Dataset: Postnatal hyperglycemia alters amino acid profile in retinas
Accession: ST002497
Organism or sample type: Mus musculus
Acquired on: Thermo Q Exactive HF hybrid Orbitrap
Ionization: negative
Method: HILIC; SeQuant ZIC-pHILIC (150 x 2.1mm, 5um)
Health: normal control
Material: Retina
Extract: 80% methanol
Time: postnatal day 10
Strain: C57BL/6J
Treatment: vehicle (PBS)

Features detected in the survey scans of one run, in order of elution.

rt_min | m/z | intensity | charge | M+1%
24.56 | 612.7966 | 2.6e5 | 1 | 9
24.56 | 484.8501 | 2.2e5 | 1 | 9
24.58 | 440.8600 | 4.2e5 | - | -
24.58 | 312.9138 | 3.2e5 | 1 | 5
24.58 | 228.9569 | 1.7e5 | - | -
24.58 | 202.9517 | 1.7e5 | - | -
24.88 | 416.8416 | 1.6e5 | 1 | 6
24.91 | 204.9124 | 6.0e5 | - | -
24.91 | 244.9052 | 2.4e5 | 1 | 2
24.96 | 178.9330 | 1.6e5 | - | -
25.00 | 260.8793 | 1.6e5 | - | -
25.00 | 200.9409 | 1.6e5 | 1 | 3
25.05 | 182.9303 | 6.3e5 | - | -
25.08 | 138.9403 | 5.4e5 | - | -
25.24 | 220.8864 | 1.0e6 | - | -
25.32 | 276.8532 | 2.8e5 | 1 | 4
25.32 | 116.9807 | 1.7e5 | - | -
25.36 | 72.9685 | 1.6e6 | - | -
25.36 | 400.8154 | 2.3e5 | - | -
25.36 | 320.8430 | 1.9e5 | - | -
25.39 | 116.9582 | 1.7e7 | 1 | 1
25.39 | 160.9481 | 1.4e7 | 1 | 2
25.39 | 236.8605 | 1.0e7 | 1 | 2
25.39 | 139.9743 | 9.1e6 | 1 | 3
25.39 | 198.9043 | 7.7e6 | - | -
25.39 | 336.8170 | 2.1e6 | 1 | 3
25.39 | 260.9051 | 1.9e6 | 1 | 3
25.39 | 298.8610 | 1.7e6 | - | -
25.39 | 292.8272 | 1.3e6 | - | -
25.39 | 436.7732 | 9.0e5 | - | -
25.39 | 398.8173 | 8.6e5 | - | -
25.39 | 374.7728 | 6.7e5 | 1 | 4
25.39 | 216.9150 | 5.3e5 | 1 | 2
25.39 | 119.0004 | 4.2e5 | 1 | 4
25.39 | 300.8592 | 3.7e5 | 1 | 5
25.39 | 360.8616 | 3.4e5 | 1 | 5
25.39 | 254.8712 | 3.1e5 | - | -
25.39 | 498.7741 | 2.4e5 | 1 | 7
25.39 | 536.7299 | 2.3e5 | 1 | 8
25.39 | 430.7393 | 1.7e5 | - | -
25.39 | 474.7293 | 1.6e5 | - | -
25.41 | 95.9844 | 3.8e6 | - | -
25.41 | 200.9024 | 1.1e6 | 1 | 2
25.41 | 177.9304 | 7.3e5 | - | -
25.41 | 294.8252 | 3.3e5 | 1 | 3
25.41 | 97.9826 | 2.6e5 | - | -
25.43 | 154.9143 | 2.4e6 | 1 | 1
25.45 | 162.9463 | 1.0e6 | 1 | 2
25.45 | 438.7712 | 2.9e5 | 1 | 5
25.45 | 116.9810 | 1.8e5 | - | -
25.54 | 140.9777 | 2.2e5 | - | -
26.26 | 204.9125 | 2.1e5 | - | -
